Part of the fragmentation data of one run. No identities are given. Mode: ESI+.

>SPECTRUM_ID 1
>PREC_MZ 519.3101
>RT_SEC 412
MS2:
501.2969 : 1.00
264.2650 : 0.76
517.3237 : 0.54
184.0727 : 0.47
252.2681 : 0.43
516.3003 : 0.28
282.2774 : 0.27
449.2530 : 0.26
471.2794 : 0.25
517.3787 : 0.24
381.2259 : 0.16
503.3155 : 0.16
175.1121 : 0.16
183.9984 : 0.16
282.2232 : 0.15
503.7363 : 0.13
385.2449 : 0.12
133.1015 : 0.12
399.2578 : 0.12
413.2650 : 0.12
467.3061 : 0.12
145.1010 : 0.11
516.3729 : 0.11
91.0500 : 0.11
413.2158 : 0.11
202.0997 : 0.10
311.2534 : 0.10
395.1727 : 0.10
130.0853 : 0.10
243.2100 : 0.10
385.8356 : 0.10
425.3447 : 0.10
468.7671 : 0.10
147.1106 : 0.09
149.0601 : 0.09
362.3076 : 0.09
//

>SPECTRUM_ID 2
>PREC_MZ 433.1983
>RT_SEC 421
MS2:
433.1958 : 1.00
369.2350 : 0.25
381.3151 : 0.14
345.2413 : 0.14
431.2906 : 0.14
126.9434 : 0.10
323.1899 : 0.09
135.0800 : 0.07
135.1140 : 0.06
159.1128 : 0.06
370.2334 : 0.05
371.2480 : 0.05
349.2500 : 0.05
415.2150 : 0.05
415.3365 : 0.05
165.0743 : 0.05
299.1626 : 0.05
303.2320 : 0.05
139.1130 : 0.05
230.1532 : 0.05
147.1145 : 0.04
201.0939 : 0.04
235.1638 : 0.04
431.3531 : 0.04
147.0793 : 0.04
171.0994 : 0.04
97.0995 : 0.04
145.0963 : 0.04
203.1031 : 0.04
95.0097 : 0.04
119.0829 : 0.04
161.1346 : 0.04
184.0527 : 0.04
199.1517 : 0.04
208.0501 : 0.04
350.2747 : 0.04
//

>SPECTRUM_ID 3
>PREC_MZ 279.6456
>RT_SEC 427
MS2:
240.0960 : 1.00
271.9828 : 0.30
172.9497 : 0.28
184.0709 : 0.27
136.9297 : 0.19
181.0233 : 0.18
230.9968 : 0.15
220.1347 : 0.14
118.9208 : 0.13
246.2167 : 0.13
262.1495 : 0.13
185.9448 : 0.13
245.1474 : 0.13
139.0265 : 0.12
195.1369 : 0.12
158.0345 : 0.12
182.9592 : 0.12
238.1387 : 0.12
124.9923 : 0.11
190.0392 : 0.11
227.0064 : 0.11
271.0558 : 0.11
97.9751 : 0.11
213.9593 : 0.11
214.9163 : 0.11
//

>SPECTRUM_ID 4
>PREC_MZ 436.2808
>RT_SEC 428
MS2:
436.2829 : 1.00
264.2649 : 0.48
383.2929 : 0.27
282.2781 : 0.15
155.0070 : 0.13
265.2683 : 0.09
401.3061 : 0.09
147.1167 : 0.08
384.2945 : 0.08
381.2755 : 0.07
418.2683 : 0.07
198.0547 : 0.05
227.1744 : 0.05
157.1013 : 0.05
369.2318 : 0.04
399.2878 : 0.04
402.3179 : 0.04
307.2659 : 0.04
383.2528 : 0.04
434.2031 : 0.04
393.1636 : 0.03
195.1407 : 0.03
263.2106 : 0.03
315.1972 : 0.03
419.3248 : 0.03
135.1150 : 0.03
171.0799 : 0.03
146.0972 : 0.03
152.1102 : 0.03
218.1606 : 0.03
279.7814 : 0.03
108.8819 : 0.03
254.1985 : 0.03
371.2065 : 0.03
374.2549 : 0.03
193.1564 : 0.03
//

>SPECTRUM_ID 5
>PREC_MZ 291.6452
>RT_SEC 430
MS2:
240.1018 : 1.00
269.1588 : 0.70
184.0691 : 0.63
280.3521 : 0.57
115.0070 : 0.51
110.1016 : 0.43
240.0592 : 0.40
84.0829 : 0.38
172.1143 : 0.37
189.0435 : 0.37
183.0294 : 0.33
193.0585 : 0.31
227.0631 : 0.31
245.0451 : 0.31
106.0766 : 0.28
147.1169 : 0.28
273.1390 : 0.27
126.0178 : 0.26
282.1213 : 0.26
290.0013 : 0.26
177.0878 : 0.24
281.1783 : 0.24
185.0686 : 0.23
283.1085 : 0.23
136.9191 : 0.22
189.9745 : 0.21
237.2225 : 0.21
225.1056 : 0.19
245.0761 : 0.17
//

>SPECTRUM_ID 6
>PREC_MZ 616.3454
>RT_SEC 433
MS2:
616.3492 : 1.00
286.0663 : 0.81
307.2552 : 0.18
614.4097 : 0.17
601.3012 : 0.16
613.3807 : 0.16
207.0001 : 0.15
614.3558 : 0.15
233.2299 : 0.14
510.8324 : 0.14
287.0662 : 0.13
307.1981 : 0.13
120.0826 : 0.12
288.0729 : 0.12
574.2635 : 0.12
613.3215 : 0.12
610.3827 : 0.12
613.0627 : 0.12
308.2690 : 0.11
179.1046 : 0.11
401.2942 : 0.11
268.0544 : 0.11
505.7567 : 0.11
518.9563 : 0.11
135.1011 : 0.10
613.8276 : 0.10
153.0703 : 0.10
186.9238 : 0.10
275.2020 : 0.10
147.1235 : 0.10
155.0107 : 0.10
476.1830 : 0.10
527.1956 : 0.10
96.0889 : 0.09
165.1249 : 0.09
218.0354 : 0.09
//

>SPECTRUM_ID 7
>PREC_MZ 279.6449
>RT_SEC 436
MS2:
184.0707 : 1.00
136.9289 : 0.54
118.9189 : 0.44
154.9359 : 0.36
174.9010 : 0.29
183.9143 : 0.27
104.1008 : 0.26
113.9913 : 0.26
152.0989 : 0.26
160.0308 : 0.26
97.1060 : 0.25
156.8521 : 0.25
141.0668 : 0.24
81.0707 : 0.23
121.0959 : 0.22
175.1456 : 0.22
204.1575 : 0.22
214.9885 : 0.22
242.9060 : 0.21
130.9990 : 0.20
124.9988 : 0.20
147.0807 : 0.20
185.0820 : 0.20
241.1033 : 0.20
256.0865 : 0.20
278.0725 : 0.20
172.9488 : 0.19
195.9647 : 0.19
198.9639 : 0.19
226.0093 : 0.18
228.9727 : 0.18
242.1292 : 0.18
//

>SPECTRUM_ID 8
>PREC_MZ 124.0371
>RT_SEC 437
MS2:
124.0376 : 1.00
116.9699 : 0.10
90.9506 : 0.05
115.9673 : 0.05
115.9575 : 0.04
//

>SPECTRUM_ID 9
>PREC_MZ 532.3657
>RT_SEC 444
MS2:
532.3663 : 1.00
184.0731 : 0.13
529.2974 : 0.10
529.3402 : 0.09
479.7918 : 0.08
155.0800 : 0.08
95.0848 : 0.07
143.0762 : 0.06
198.1057 : 0.06
523.9993 : 0.06
530.3232 : 0.06
337.1470 : 0.06
287.1567 : 0.06
260.1132 : 0.06
122.0264 : 0.06
130.0905 : 0.06
381.2314 : 0.06
201.0674 : 0.06
243.0925 : 0.05
457.8997 : 0.05
517.3135 : 0.05
259.1001 : 0.05
265.2065 : 0.05
140.0677 : 0.05
507.2795 : 0.05
86.0729 : 0.04
189.1617 : 0.04
231.0435 : 0.04
113.0679 : 0.04
157.0491 : 0.04
163.1428 : 0.04
516.3231 : 0.04
118.0578 : 0.04
315.1945 : 0.04
318.2080 : 0.04
318.8372 : 0.04
//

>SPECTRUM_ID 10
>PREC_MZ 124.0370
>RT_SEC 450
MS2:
124.0375 : 1.00
109.9544 : 0.04
108.0551 : 0.03
113.9538 : 0.02
//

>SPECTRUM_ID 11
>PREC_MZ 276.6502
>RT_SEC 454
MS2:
107.0869 : 1.00
123.1130 : 0.98
109.0983 : 0.97
221.1122 : 0.76
231.1080 : 0.58
269.0911 : 0.56
248.1269 : 0.53
254.1537 : 0.53
81.0709 : 0.50
209.1482 : 0.50
137.1313 : 0.47
152.0126 : 0.47
79.0557 : 0.44
177.1367 : 0.44
258.2484 : 0.42
266.1815 : 0.42
119.0840 : 0.40
210.9664 : 0.40
241.1265 : 0.40
246.9863 : 0.39
130.9990 : 0.37
184.0701 : 0.37
190.1719 : 0.37
192.9529 : 0.37
121.0980 : 0.34
237.1922 : 0.34
191.1414 : 0.32
265.0787 : 0.32
137.0929 : 0.31
214.9324 : 0.27
259.1223 : 0.27
149.0195 : 0.26
258.0103 : 0.26
261.1765 : 0.26
175.0530 : 0.24
255.9955 : 0.21
//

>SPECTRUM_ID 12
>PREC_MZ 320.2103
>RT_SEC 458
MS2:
283.1528 : 1.00
209.1809 : 0.57
216.1155 : 0.43
177.1099 : 0.32
301.2345 : 0.31
281.1316 : 0.30
79.0585 : 0.27
267.0714 : 0.25
95.0833 : 0.24
200.9290 : 0.24
275.1862 : 0.24
115.0292 : 0.22
278.2826 : 0.22
301.1509 : 0.22
177.1591 : 0.22
188.9836 : 0.22
257.1281 : 0.20
253.1067 : 0.19
303.2073 : 0.19
179.1079 : 0.17
205.0960 : 0.17
80.0599 : 0.17
223.0439 : 0.17
251.2044 : 0.17
261.2589 : 0.17
266.2856 : 0.17
133.0990 : 0.16
306.1925 : 0.16
310.1677 : 0.16
258.1659 : 0.15
303.2379 : 0.15
318.1725 : 0.15
223.1575 : 0.14
279.2307 : 0.14
303.0242 : 0.14
318.3034 : 0.14
//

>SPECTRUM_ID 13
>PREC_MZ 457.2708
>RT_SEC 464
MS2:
417.2357 : 1.00
457.2719 : 0.49
451.2111 : 0.34
433.2010 : 0.23
418.2421 : 0.17
136.9295 : 0.17
266.2830 : 0.17
228.9763 : 0.17
154.9392 : 0.16
176.9907 : 0.15
435.7454 : 0.15
284.2931 : 0.13
308.9415 : 0.11
192.9553 : 0.11
172.9478 : 0.09
399.2239 : 0.09
118.9185 : 0.09
326.9541 : 0.08
337.1434 : 0.07
145.9965 : 0.07
364.9709 : 0.07
438.3008 : 0.06
210.9684 : 0.05
252.9151 : 0.05
434.2045 : 0.05
337.2699 : 0.05
452.2072 : 0.04
436.2490 : 0.04
439.3094 : 0.04
290.9320 : 0.04
420.2197 : 0.04
161.9614 : 0.04
194.9967 : 0.04
346.9551 : 0.04
337.0632 : 0.03
415.1941 : 0.03
//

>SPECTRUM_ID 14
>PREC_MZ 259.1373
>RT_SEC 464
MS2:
136.9296 : 1.00
154.9388 : 0.76
248.1291 : 0.57
118.9177 : 0.45
257.1415 : 0.26
190.9664 : 0.16
192.9528 : 0.16
228.9790 : 0.14
256.8172 : 0.12
210.9707 : 0.11
139.0290 : 0.10
176.9646 : 0.09
255.1161 : 0.09
180.9553 : 0.09
121.1024 : 0.08
175.9527 : 0.08
239.1236 : 0.08
190.9486 : 0.08
194.9678 : 0.08
254.0656 : 0.08
257.1018 : 0.08
172.9492 : 0.07
246.9841 : 0.07
250.2980 : 0.07
238.7989 : 0.07
138.9259 : 0.07
147.9561 : 0.07
213.1462 : 0.07
124.9873 : 0.06
184.9876 : 0.06
240.7439 : 0.06
//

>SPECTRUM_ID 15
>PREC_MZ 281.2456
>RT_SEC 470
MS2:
198.9662 : 1.00
263.2339 : 0.94
83.0854 : 0.88
97.0987 : 0.67
216.9769 : 0.65
257.1335 : 0.64
269.1527 : 0.62
123.1177 : 0.58
224.1517 : 0.53
276.0625 : 0.52
133.1011 : 0.48
184.0723 : 0.46
221.2420 : 0.46
277.0500 : 0.46
278.1615 : 0.42
217.9948 : 0.41
241.9096 : 0.40
169.1553 : 0.38
179.1143 : 0.38
194.1650 : 0.38
232.1256 : 0.38
192.0606 : 0.37
136.9332 : 0.36
115.0362 : 0.35
124.0354 : 0.35
153.1615 : 0.35
180.9682 : 0.35
152.1083 : 0.33
258.0272 : 0.33
95.0846 : 0.32
112.9904 : 0.32
151.1041 : 0.32
226.1837 : 0.32
250.1465 : 0.32
//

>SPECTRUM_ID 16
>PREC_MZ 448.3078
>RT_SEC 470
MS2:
134.0253 : 1.00
448.3094 : 0.88
179.0348 : 0.14
313.2734 : 0.09
445.3697 : 0.08
135.0260 : 0.08
210.0770 : 0.07
145.0531 : 0.04
88.0206 : 0.03
136.0249 : 0.03
446.2830 : 0.03
192.0618 : 0.03
133.9943 : 0.03
340.2884 : 0.03
211.0831 : 0.03
221.1464 : 0.03
337.2006 : 0.03
204.9806 : 0.02
359.1820 : 0.02
134.9951 : 0.02
153.1159 : 0.02
417.2359 : 0.02
444.2695 : 0.02
169.0998 : 0.02
222.0733 : 0.02
392.7949 : 0.02
135.0755 : 0.02
436.2529 : 0.02
363.7280 : 0.02
414.1993 : 0.02
88.0384 : 0.02
345.2468 : 0.02
428.1840 : 0.02
203.1394 : 0.02
258.2218 : 0.02
400.7388 : 0.02
//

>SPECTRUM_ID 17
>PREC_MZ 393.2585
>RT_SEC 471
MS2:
393.2590 : 1.00
391.2332 : 0.21
355.1777 : 0.16
356.2832 : 0.15
355.2624 : 0.13
279.0753 : 0.11
341.2455 : 0.11
345.2276 : 0.11
353.1645 : 0.10
123.1177 : 0.09
198.9677 : 0.09
298.2897 : 0.08
310.1872 : 0.08
323.9973 : 0.08
384.7071 : 0.08
215.1768 : 0.08
291.2312 : 0.08
385.7824 : 0.08
269.1110 : 0.08
273.1911 : 0.08
319.1573 : 0.08
371.2720 : 0.08
257.1690 : 0.08
275.2658 : 0.08
291.1034 : 0.08
373.2619 : 0.08
190.8672 : 0.07
231.2048 : 0.07
243.0851 : 0.07
95.0824 : 0.07
127.1090 : 0.07
133.1051 : 0.07
151.1118 : 0.07
295.2288 : 0.07
317.6550 : 0.07
319.1288 : 0.07
//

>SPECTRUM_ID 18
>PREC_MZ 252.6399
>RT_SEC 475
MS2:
136.9291 : 1.00
118.9164 : 0.78
154.9401 : 0.61
172.9468 : 0.48
190.9587 : 0.33
228.9730 : 0.20
233.1082 : 0.19
95.0876 : 0.17
175.0478 : 0.15
176.0479 : 0.15
192.9565 : 0.14
168.9771 : 0.14
188.0749 : 0.14
210.9661 : 0.14
219.1116 : 0.14
140.9950 : 0.13
206.0298 : 0.13
210.0591 : 0.13
211.1391 : 0.12
233.9780 : 0.12
146.9177 : 0.11
163.1042 : 0.11
219.0779 : 0.11
136.0053 : 0.10
155.9395 : 0.10
229.9271 : 0.10
164.0423 : 0.08
//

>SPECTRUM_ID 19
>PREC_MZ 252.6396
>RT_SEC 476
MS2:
136.9301 : 1.00
154.9374 : 0.74
118.9166 : 0.21
172.9458 : 0.15
190.9635 : 0.13
192.9536 : 0.12
176.9405 : 0.10
235.1756 : 0.10
215.9920 : 0.09
110.9759 : 0.08
176.0960 : 0.08
212.9887 : 0.07
205.9483 : 0.06
228.0471 : 0.06
197.9580 : 0.06
201.0922 : 0.06
229.9874 : 0.06
165.0094 : 0.06
228.9809 : 0.06
109.1021 : 0.05
186.1163 : 0.05
209.0287 : 0.05
211.2209 : 0.05
153.1274 : 0.05
172.9222 : 0.05
178.9830 : 0.04
//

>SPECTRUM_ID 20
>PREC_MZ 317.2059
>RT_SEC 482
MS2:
317.2058 : 1.00
209.8856 : 0.03
209.0909 : 0.03
271.1456 : 0.03
179.0343 : 0.03
263.2309 : 0.03
155.1064 : 0.02
136.0608 : 0.02
185.1502 : 0.02
251.1109 : 0.02
309.1880 : 0.02
286.0810 : 0.02
283.1940 : 0.02
295.6770 : 0.02
256.1163 : 0.02
274.2536 : 0.02
311.1079 : 0.02
81.0320 : 0.02
115.9615 : 0.02
283.0279 : 0.02
297.2006 : 0.02
121.0587 : 0.02
162.9426 : 0.02
184.0705 : 0.02
226.0095 : 0.02
284.1342 : 0.02
235.9615 : 0.01
245.2255 : 0.01
299.0974 : 0.01
313.0022 : 0.01
212.0612 : 0.01
//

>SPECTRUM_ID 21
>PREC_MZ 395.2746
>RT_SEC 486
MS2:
395.2763 : 1.00
393.2588 : 0.45
121.1025 : 0.04
253.0639 : 0.03
147.1152 : 0.03
101.0231 : 0.03
247.9844 : 0.03
106.0618 : 0.03
295.9269 : 0.03
159.0468 : 0.02
173.9841 : 0.02
251.1712 : 0.02
286.1254 : 0.02
325.2110 : 0.02
119.0806 : 0.02
235.1983 : 0.02
107.0863 : 0.02
129.0531 : 0.02
333.2016 : 0.02
206.1194 : 0.02
276.1540 : 0.02
315.2217 : 0.02
83.0844 : 0.02
85.0307 : 0.02
121.0643 : 0.02
204.9801 : 0.02
225.1026 : 0.02
393.3572 : 0.02
122.0251 : 0.02
206.0644 : 0.02
223.1153 : 0.02
272.1208 : 0.02
375.2865 : 0.02
201.1604 : 0.02
262.1872 : 0.02
173.0121 : 0.02
//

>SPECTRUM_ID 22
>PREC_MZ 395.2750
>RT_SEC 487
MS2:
393.2590 : 1.00
395.2777 : 0.64
149.1261 : 0.10
393.2224 : 0.09
93.9508 : 0.08
337.1604 : 0.08
321.2091 : 0.07
304.1577 : 0.07
177.1084 : 0.06
317.1769 : 0.06
256.2134 : 0.06
147.1125 : 0.06
367.1950 : 0.06
165.1296 : 0.05
149.0056 : 0.05
285.1376 : 0.05
353.1824 : 0.05
381.1404 : 0.05
373.1537 : 0.05
376.3156 : 0.05
130.9993 : 0.04
247.1672 : 0.04
377.2740 : 0.04
384.2499 : 0.04
143.0804 : 0.04
229.1611 : 0.04
244.0621 : 0.04
265.1067 : 0.04
131.0183 : 0.04
254.0735 : 0.04
157.0957 : 0.04
194.1294 : 0.04
347.2523 : 0.04
120.9644 : 0.04
135.0792 : 0.04
154.9347 : 0.04
//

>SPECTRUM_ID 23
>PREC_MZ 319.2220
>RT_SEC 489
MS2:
319.2209 : 1.00
121.0967 : 0.09
181.0210 : 0.09
97.0943 : 0.08
294.1273 : 0.08
317.7025 : 0.08
214.1171 : 0.07
161.1323 : 0.07
300.1718 : 0.07
311.7244 : 0.06
158.1727 : 0.05
161.0919 : 0.05
83.0856 : 0.05
244.1368 : 0.05
184.0699 : 0.05
82.0708 : 0.05
99.0781 : 0.05
133.0689 : 0.05
225.1254 : 0.05
149.1342 : 0.05
154.9906 : 0.05
233.2200 : 0.05
265.1266 : 0.05
300.2907 : 0.05
100.0817 : 0.04
231.0765 : 0.04
261.0824 : 0.04
265.2475 : 0.04
269.9193 : 0.04
158.1092 : 0.04
304.1245 : 0.04
295.1472 : 0.04
313.0288 : 0.04
294.9070 : 0.03
189.1624 : 0.03
217.1434 : 0.03
//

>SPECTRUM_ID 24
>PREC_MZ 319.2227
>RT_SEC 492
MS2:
319.2232 : 1.00
317.2170 : 0.17
181.0457 : 0.09
194.0595 : 0.07
287.1350 : 0.07
262.1396 : 0.07
261.1270 : 0.07
231.1106 : 0.07
274.1602 : 0.06
121.0611 : 0.06
145.0502 : 0.06
225.0728 : 0.06
184.0697 : 0.06
276.9297 : 0.06
279.1537 : 0.06
177.1246 : 0.05
205.0945 : 0.05
119.0831 : 0.05
219.0723 : 0.05
285.1348 : 0.05
286.2068 : 0.05
179.1787 : 0.05
276.1633 : 0.05
274.1279 : 0.05
291.1217 : 0.05
300.2005 : 0.05
243.0823 : 0.04
278.1151 : 0.04
299.2248 : 0.04
249.2308 : 0.04
239.2273 : 0.04
277.1648 : 0.04
201.9899 : 0.04
136.9271 : 0.04
177.1616 : 0.04
195.1121 : 0.03
//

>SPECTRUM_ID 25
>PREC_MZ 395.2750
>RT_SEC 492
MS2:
395.2735 : 1.00
393.2528 : 0.12
355.1940 : 0.06
155.0024 : 0.06
346.6554 : 0.05
309.1042 : 0.04
377.2295 : 0.04
190.1357 : 0.04
211.1325 : 0.04
389.9245 : 0.04
183.0341 : 0.04
373.2554 : 0.04
170.0582 : 0.04
264.1477 : 0.04
334.1771 : 0.04
348.1952 : 0.04
133.0970 : 0.04
167.1036 : 0.04
234.9970 : 0.04
329.2646 : 0.04
379.2672 : 0.03
153.1631 : 0.03
239.0040 : 0.03
280.1964 : 0.03
137.0930 : 0.03
172.1033 : 0.03
175.9524 : 0.03
280.2937 : 0.03
308.9536 : 0.03
345.1144 : 0.03
199.1687 : 0.03
203.1433 : 0.03
275.2015 : 0.03
315.1600 : 0.03
327.9878 : 0.03
158.0837 : 0.03
//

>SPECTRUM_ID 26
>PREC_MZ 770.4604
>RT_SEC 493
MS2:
752.4514 : 1.00
770.4613 : 0.88
145.0590 : 0.51
623.4022 : 0.51
753.4528 : 0.46
503.3602 : 0.22
624.4114 : 0.20
445.3654 : 0.18
677.4152 : 0.15
137.0569 : 0.15
520.3847 : 0.14
274.1030 : 0.12
754.4600 : 0.12
309.0927 : 0.11
179.0647 : 0.11
310.0715 : 0.10
286.0829 : 0.10
678.4176 : 0.09
461.3436 : 0.09
399.3585 : 0.09
251.0715 : 0.08
327.0955 : 0.08
345.1154 : 0.08
427.3485 : 0.08
86.0993 : 0.07
315.1280 : 0.07
433.3416 : 0.07
520.3345 : 0.07
521.3817 : 0.07
107.0844 : 0.07
261.1452 : 0.07
625.4149 : 0.07
443.3415 : 0.06
175.1246 : 0.06
417.3667 : 0.06
446.3681 : 0.06
//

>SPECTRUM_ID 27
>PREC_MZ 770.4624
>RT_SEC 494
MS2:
770.4717 : 1.00
752.4564 : 0.99
623.4061 : 0.63
145.0578 : 0.50
753.4519 : 0.35
274.1008 : 0.30
503.3525 : 0.28
677.4107 : 0.27
175.1087 : 0.24
624.4105 : 0.19
767.5178 : 0.17
309.0959 : 0.14
443.3412 : 0.14
151.0756 : 0.14
179.0736 : 0.13
768.5816 : 0.13
399.2403 : 0.12
427.2527 : 0.12
382.1061 : 0.12
433.3447 : 0.12
490.3375 : 0.12
507.2052 : 0.12
395.2675 : 0.12
199.1295 : 0.11
315.2015 : 0.11
522.4156 : 0.11
542.8595 : 0.11
217.1194 : 0.11
444.3751 : 0.11
566.7928 : 0.11
641.4237 : 0.11
239.1082 : 0.11
441.3245 : 0.11
453.3671 : 0.11
516.2783 : 0.11
620.9417 : 0.11
//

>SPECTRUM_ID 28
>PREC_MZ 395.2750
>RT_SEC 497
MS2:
395.2744 : 1.00
393.1967 : 0.04
393.3032 : 0.04
319.9366 : 0.03
269.1494 : 0.03
350.3409 : 0.03
133.1005 : 0.03
173.0150 : 0.03
115.0543 : 0.03
117.0270 : 0.03
203.0584 : 0.03
357.1568 : 0.03
358.2533 : 0.03
95.0838 : 0.03
393.7661 : 0.02
123.0808 : 0.02
167.0379 : 0.02
245.2226 : 0.02
274.1200 : 0.02
315.2662 : 0.02
357.1923 : 0.02
375.2094 : 0.02
83.0872 : 0.02
155.0072 : 0.02
384.2707 : 0.02
162.9461 : 0.02
312.2985 : 0.02
145.0138 : 0.02
240.1364 : 0.02
393.3534 : 0.02
109.0991 : 0.02
202.9610 : 0.02
372.1789 : 0.02
249.1845 : 0.02
263.1186 : 0.02
317.2439 : 0.02
//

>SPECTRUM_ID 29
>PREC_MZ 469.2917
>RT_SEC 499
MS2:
155.0096 : 1.00
229.0457 : 0.59
469.2938 : 0.56
173.0180 : 0.37
395.2559 : 0.22
97.0984 : 0.13
428.2144 : 0.09
98.9832 : 0.08
167.1788 : 0.05
332.8102 : 0.05
125.0950 : 0.05
209.1842 : 0.05
410.2003 : 0.05
412.3787 : 0.05
403.1781 : 0.05
467.3206 : 0.05
159.1178 : 0.04
297.2726 : 0.04
85.1041 : 0.04
448.2183 : 0.04
123.1141 : 0.04
135.0641 : 0.04
137.0005 : 0.04
156.0134 : 0.04
451.3568 : 0.04
237.1303 : 0.03
268.0565 : 0.03
397.2596 : 0.03
211.0347 : 0.03
404.2638 : 0.03
467.7722 : 0.03
111.0145 : 0.03
337.3585 : 0.03
336.6950 : 0.03
449.3188 : 0.03
358.2426 : 0.03
//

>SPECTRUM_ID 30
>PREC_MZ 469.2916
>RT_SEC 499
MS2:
155.0083 : 1.00
469.2938 : 0.76
229.0442 : 0.45
173.0187 : 0.29
395.2483 : 0.20
98.9824 : 0.17
297.2756 : 0.13
428.2070 : 0.10
322.2336 : 0.09
217.1264 : 0.07
97.0998 : 0.07
286.1773 : 0.07
95.0849 : 0.04
337.2852 : 0.04
321.2262 : 0.04
467.3305 : 0.04
170.0809 : 0.04
396.2613 : 0.04
140.0774 : 0.04
305.1712 : 0.04
90.8584 : 0.04
118.0287 : 0.04
181.0999 : 0.03
225.0730 : 0.03
313.2068 : 0.03
149.0817 : 0.03
467.2287 : 0.03
467.2632 : 0.03
99.9883 : 0.03
171.0838 : 0.03
229.1635 : 0.03
253.9985 : 0.03
448.1778 : 0.03
83.0854 : 0.03
107.0668 : 0.03
155.0706 : 0.03
//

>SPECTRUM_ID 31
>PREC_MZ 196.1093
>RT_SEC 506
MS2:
196.1098 : 1.00
130.9989 : 0.74
149.0104 : 0.44
167.0187 : 0.25
121.0991 : 0.12
100.9894 : 0.11
131.0880 : 0.09
81.0673 : 0.07
109.0976 : 0.07
95.0849 : 0.07
105.0433 : 0.07
116.9862 : 0.06
112.9890 : 0.05
79.0524 : 0.05
159.1201 : 0.05
106.0743 : 0.04
177.0955 : 0.04
99.0779 : 0.04
146.1011 : 0.04
161.1340 : 0.04
93.0659 : 0.04
179.1030 : 0.04
150.0139 : 0.04
83.0844 : 0.03
97.0665 : 0.03
155.9694 : 0.03
181.0446 : 0.03
190.9836 : 0.03
135.1142 : 0.03
147.1186 : 0.03
119.0848 : 0.03
134.9926 : 0.03
119.0013 : 0.03
134.1061 : 0.03
105.0735 : 0.03
123.1135 : 0.03
//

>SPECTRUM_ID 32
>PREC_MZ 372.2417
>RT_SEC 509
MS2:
372.2416 : 1.00
81.0682 : 0.64
317.1883 : 0.35
173.1283 : 0.33
261.2168 : 0.26
243.2030 : 0.25
196.1069 : 0.24
335.2015 : 0.23
335.1780 : 0.22
130.9985 : 0.22
219.1754 : 0.18
353.2721 : 0.18
134.0423 : 0.15
355.3171 : 0.15
106.0571 : 0.14
105.0686 : 0.14
107.0515 : 0.14
113.0967 : 0.13
242.1379 : 0.13
342.2204 : 0.13
168.0952 : 0.13
234.9285 : 0.12
279.0627 : 0.12
282.1342 : 0.11
369.7628 : 0.11
87.0187 : 0.11
163.1485 : 0.11
199.0097 : 0.11
246.1215 : 0.11
79.0453 : 0.11
354.2610 : 0.11
365.1826 : 0.11
115.0350 : 0.10
247.1607 : 0.10
283.2030 : 0.10
298.2312 : 0.10
//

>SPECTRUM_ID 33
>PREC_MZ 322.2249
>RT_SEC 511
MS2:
322.2244 : 1.00
106.0633 : 0.21
288.1916 : 0.21
303.1819 : 0.18
130.9999 : 0.10
223.0454 : 0.10
285.1727 : 0.08
211.2082 : 0.07
149.0118 : 0.07
267.1620 : 0.06
217.1269 : 0.06
95.0831 : 0.06
303.2471 : 0.06
285.2346 : 0.05
320.2255 : 0.05
107.0654 : 0.05
286.2368 : 0.04
290.3174 : 0.04
307.2569 : 0.04
242.1488 : 0.04
273.9512 : 0.04
320.1831 : 0.04
225.1430 : 0.04
289.1971 : 0.04
99.0795 : 0.03
294.2251 : 0.03
81.0699 : 0.03
109.0959 : 0.03
98.9872 : 0.03
283.1465 : 0.03
202.0998 : 0.03
283.2608 : 0.03
286.1844 : 0.03
290.0991 : 0.03
189.1180 : 0.03
289.1767 : 0.03
//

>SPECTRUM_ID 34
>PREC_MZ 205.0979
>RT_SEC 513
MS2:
164.9830 : 1.00
81.0691 : 0.51
140.9819 : 0.20
183.0271 : 0.20
149.1334 : 0.18
173.0234 : 0.18
109.0983 : 0.18
168.0569 : 0.16
166.0580 : 0.14
156.9911 : 0.14
163.9793 : 0.14
159.0730 : 0.13
183.0016 : 0.13
121.0964 : 0.13
144.9743 : 0.13
187.1260 : 0.13
130.0480 : 0.12
146.0735 : 0.12
148.0639 : 0.12
176.9935 : 0.12
137.0821 : 0.12
205.0974 : 0.12
105.0699 : 0.12
130.9997 : 0.12
146.0516 : 0.11
169.9880 : 0.11
174.0520 : 0.11
129.0652 : 0.10
174.0800 : 0.10
116.9614 : 0.10
155.9850 : 0.10
184.0727 : 0.10
83.0878 : 0.10
121.9612 : 0.10
178.0696 : 0.10
187.0572 : 0.10
//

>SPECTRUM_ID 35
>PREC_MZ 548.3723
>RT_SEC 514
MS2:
372.2408 : 1.00
372.7424 : 0.39
196.1097 : 0.16
548.3688 : 0.11
317.1785 : 0.09
335.1871 : 0.08
373.2434 : 0.08
205.1146 : 0.05
373.7489 : 0.04
149.0108 : 0.04
545.3497 : 0.03
131.0014 : 0.03
374.2405 : 0.03
318.1810 : 0.02
336.1907 : 0.02
546.3519 : 0.02
121.0997 : 0.02
184.0704 : 0.02
375.2291 : 0.02
261.2169 : 0.01
187.1481 : 0.01
242.1339 : 0.01
145.0983 : 0.01
546.3909 : 0.01
461.2596 : 0.01
147.1150 : 0.01
152.0545 : 0.01
123.1150 : 0.01
197.1172 : 0.01
341.3027 : 0.01
107.0841 : 0.01
335.2599 : 0.01
//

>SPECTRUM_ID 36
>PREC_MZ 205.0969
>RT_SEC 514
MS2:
164.9813 : 1.00
161.1284 : 0.27
186.0715 : 0.20
179.0111 : 0.17
171.0280 : 0.17
183.0299 : 0.16
163.9853 : 0.16
169.0836 : 0.16
149.0122 : 0.16
107.0456 : 0.13
195.0719 : 0.13
97.1090 : 0.13
155.0431 : 0.13
169.0540 : 0.13
81.0696 : 0.11
140.9774 : 0.11
143.0002 : 0.11
149.1345 : 0.11
196.0611 : 0.11
79.0557 : 0.11
139.0590 : 0.11
121.0979 : 0.10
165.1223 : 0.10
173.0862 : 0.10
196.1029 : 0.10
110.1087 : 0.10
127.0572 : 0.10
135.1075 : 0.09
187.1478 : 0.09
193.0271 : 0.09
198.9960 : 0.09
166.0229 : 0.09
179.0331 : 0.09
93.0676 : 0.08
116.9822 : 0.08
145.0760 : 0.08
//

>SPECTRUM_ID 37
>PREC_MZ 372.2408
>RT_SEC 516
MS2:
106.0627 : 1.00
372.2406 : 0.68
261.2132 : 0.38
179.1383 : 0.23
283.1593 : 0.21
353.2641 : 0.19
130.9985 : 0.18
354.2838 : 0.17
370.2612 : 0.16
171.0835 : 0.15
215.1875 : 0.15
109.0990 : 0.13
300.0678 : 0.13
196.0866 : 0.13
211.1046 : 0.13
355.2679 : 0.12
181.1180 : 0.12
328.2140 : 0.12
163.1498 : 0.11
203.1548 : 0.11
335.2497 : 0.11
153.1241 : 0.11
233.2216 : 0.11
107.0677 : 0.11
195.1292 : 0.11
209.0849 : 0.11
221.1227 : 0.11
337.2754 : 0.11
117.0646 : 0.10
238.2225 : 0.10
159.1194 : 0.10
293.1828 : 0.10
317.1692 : 0.10
364.0416 : 0.10
225.1600 : 0.09
243.2057 : 0.09
//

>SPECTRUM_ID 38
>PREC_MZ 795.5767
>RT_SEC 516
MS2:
375.2479 : 1.00
443.3111 : 0.40
376.2508 : 0.22
455.3299 : 0.10
444.3136 : 0.08
461.3145 : 0.04
438.7766 : 0.03
443.2527 : 0.03
462.3300 : 0.03
444.2762 : 0.03
379.2401 : 0.02
468.2785 : 0.02
377.2467 : 0.02
175.0644 : 0.02
372.2639 : 0.02
793.3961 : 0.02
791.5706 : 0.02
161.0098 : 0.02
294.1663 : 0.02
371.2642 : 0.02
375.1532 : 0.02
596.5796 : 0.02
471.2435 : 0.02
557.3253 : 0.02
334.0585 : 0.02
445.3236 : 0.02
472.2746 : 0.02
793.6486 : 0.02
197.1248 : 0.02
369.1336 : 0.02
510.3168 : 0.02
167.0686 : 0.02
307.2677 : 0.02
325.2708 : 0.02
563.3486 : 0.02
567.3498 : 0.02
//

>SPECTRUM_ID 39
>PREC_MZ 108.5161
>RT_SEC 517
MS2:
96.0058 : 1.00
87.0036 : 0.93
86.0066 : 0.59
//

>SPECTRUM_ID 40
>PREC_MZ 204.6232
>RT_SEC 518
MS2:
131.0002 : 1.00
193.1153 : 0.98
149.0092 : 0.69
167.0190 : 0.30
121.1024 : 0.21
135.1120 : 0.14
107.0819 : 0.14
184.1091 : 0.13
149.1322 : 0.11
123.1181 : 0.11
202.1127 : 0.11
195.0971 : 0.10
154.0367 : 0.07
83.0724 : 0.06
81.0690 : 0.06
132.0063 : 0.06
133.9699 : 0.06
137.1253 : 0.06
153.1195 : 0.06
183.0319 : 0.06
113.0946 : 0.06
85.0634 : 0.05
142.9758 : 0.05
188.0723 : 0.05
139.1015 : 0.05
86.9745 : 0.04
184.9931 : 0.04
177.0910 : 0.04
167.1711 : 0.03
194.7927 : 0.03
185.0296 : 0.03
//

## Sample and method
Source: Mus musculus
MS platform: maXis
Preparation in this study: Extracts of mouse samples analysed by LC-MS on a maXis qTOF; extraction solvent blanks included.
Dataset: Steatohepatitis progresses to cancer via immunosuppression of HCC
